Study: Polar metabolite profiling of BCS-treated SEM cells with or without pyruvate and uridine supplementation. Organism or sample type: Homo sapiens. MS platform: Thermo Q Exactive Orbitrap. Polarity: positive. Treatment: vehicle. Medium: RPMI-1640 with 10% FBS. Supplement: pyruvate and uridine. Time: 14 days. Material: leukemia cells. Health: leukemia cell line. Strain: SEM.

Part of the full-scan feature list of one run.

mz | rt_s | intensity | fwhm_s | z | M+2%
843.937 | 244 | 9.2e4 | 69 | - | -
137.045 | 244 | 6.0e4 | 15 | - | -
328.108 | 244 | 4.5e4 | 29 | - | -
215.138 | 244 | 4.0e4 | 10 | - | -
123.099 | 244 | 3.9e4 | 9 | - | -
438.375 | 245 | 6.0e4 | 57 | - | -
292.072 | 245 | 4.9e4 | 25 | - | -
121.086 | 245 | 4.8e4 | 13 | - | -
173.055 | 245 | 4.5e4 | 22 | - | -
267.194 | 245 | 4.4e4 | 25 | - | -
230.174 | 245 | 4.1e4 | 19 | - | -
128.107 | 245 | 4.1e4 | 6 | - | -
285.071 | 245 | 3.6e4 | 18 | - | -
311.184 | 247 | 5.6e4 | 60 | - | -
270.102 | 248 | 5.7e4 | 59 | - | -
218.082 | 248 | 4.7e4 | 22 | - | -
213.148 | 248 | 4.5e4 | 10 | - | -
394.350 | 248 | 4.4e4 | 15 | - | -
144.174 | 248 | 4.3e4 | 16 | - | -
502.241 | 248 | 3.6e4 | 18 | - | -
157.097 | 250 | 1.3e5 | 29 | - | -
445.721 | 250 | 1.1e5 | 23 | - | -
257.112 | 250 | 5.1e4 | 9 | - | -
159.185 | 250 | 5.0e4 | 19 | - | -
133.101 | 250 | 4.9e4 | 19 | - | -
148.096 | 250 | 4.4e4 | 19 | - | -
291.252 | 250 | 3.8e4 | 19 | - | -
335.104 | 251 | 2.0e5 | 48 | - | -
339.343 | 251 | 9.1e4 | 69 | - | -
256.092 | 251 | 5.6e4 | 15 | - | -
161.066 | 251 | 5.1e4 | 9 | - | -
71.085 | 251 | 4.8e4 | 50 | - | -
344.205 | 251 | 3.9e4 | 18 | - | -
136.061 | 253 | 1.8e5 | 6 | - | -
396.958 | 253 | 1.2e5 | 45 | - | -
414.226 | 253 | 7.1e4 | 22 | - | -
81.044 | 253 | 7.0e4 | 34 | - | -
502.003 | 253 | 6.6e4 | 15 | - | -
277.200 | 253 | 6.5e4 | 60 | - | -
476.003 | 253 | 6.0e4 | 41 | - | -
336.325 | 253 | 5.7e4 | 62 | - | -
328.009 | 253 | 5.3e4 | 75 | - | -
446.035 | 253 | 5.2e4 | 10 | - | -
180.101 | 253 | 4.5e4 | 38 | - | -
107.070 | 253 | 4.2e4 | 16 | - | -
179.063 | 253 | 3.7e4 | 16 | - | -
396.198 | 253 | 3.6e4 | 10 | - | -
74.060 | 254 | 2.7e5 | 16 | - | -
112.039 | 254 | 7.4e4 | 12 | - | -
281.138 | 254 | 4.1e4 | 59 | - | -
186.148 | 254 | 4.1e4 | 28 | - | -
235.153 | 256 | 6.0e4 | 125 | - | -
139.050 | 256 | 5.0e4 | 48 | - | -
326.252 | 256 | 4.3e4 | 23 | - | -
332.148 | 257 | 5.3e4 | 35 | - | -
219.174 | 257 | 5.2e4 | 18 | - | -
315.121 | 257 | 4.9e4 | 13 | - | -
267.195 | 257 | 4.8e4 | 13 | - | -
162.076 | 257 | 4.5e4 | 34 | - | -
297.133 | 257 | 4.2e4 | 29 | - | -
240.151 | 257 | 4.2e4 | 38 | - | -
414.027 | 259 | 3.6e5 | 18 | - | -
289.091 | 259 | 3.5e5 | 7 | - | -
491.981 | 259 | 3.2e5 | 127 | - | -
446.001 | 259 | 3.2e5 | 38 | - | -
127.039 | 259 | 2.7e5 | 6 | - | -
239.065 | 259 | 2.4e5 | 6 | - | -
446.017 | 259 | 2.2e5 | 70 | - | -
158.190 | 259 | 2.2e5 | 20 | - | -
232.154 | 259 | 2.1e5 | 7 | - | -
127.086 | 259 | 1.5e5 | 7 | - | -
449.979 | 259 | 1.5e5 | 56 | - | -
842.942 | 259 | 1.4e5 | 40 | - | -
154.044 | 259 | 1.3e5 | 37 | - | -
450.972 | 259 | 8.4e4 | 18 | - | -
188.128 | 259 | 7.6e4 | 26 | - | -
344.225 | 259 | 7.1e4 | 29 | - | -
164.055 | 259 | 5.9e4 | 13 | - | -
159.112 | 259 | 5.2e4 | 25 | - | -
137.071 | 259 | 5.2e4 | 32 | - | -
283.189 | 259 | 5.1e4 | 50 | - | -
482.402 | 259 | 5.0e4 | 59 | - | -
309.125 | 259 | 4.2e4 | 16 | - | -
169.122 | 259 | 4.2e4 | 15 | - | -
143.081 | 260 | 3.2e5 | 19 | - | -
155.081 | 260 | 2.1e5 | 16 | - | -
869.935 | 260 | 1.2e5 | 102 | - | -
445.728 | 260 | 8.9e4 | 25 | - | -
174.076 | 260 | 8.2e4 | 26 | - | -
237.195 | 260 | 5.4e4 | 59 | - | -
186.075 | 260 | 5.1e4 | 25 | - | -
146.044 | 260 | 4.8e4 | 15 | - | -
87.044 | 260 | 4.6e4 | 32 | - | -
272.185 | 260 | 4.5e4 | 28 | - | -
308.278 | 260 | 4.3e4 | 22 | - | -
356.278 | 260 | 4.3e4 | 13 | - | -
180.982 | 260 | 4.0e4 | 10 | - | -
290.123 | 260 | 3.9e4 | 18 | - | -
184.096 | 262 | 7.0e4 | 83 | - | -
382.980 | 262 | 5.6e4 | 81 | - | -
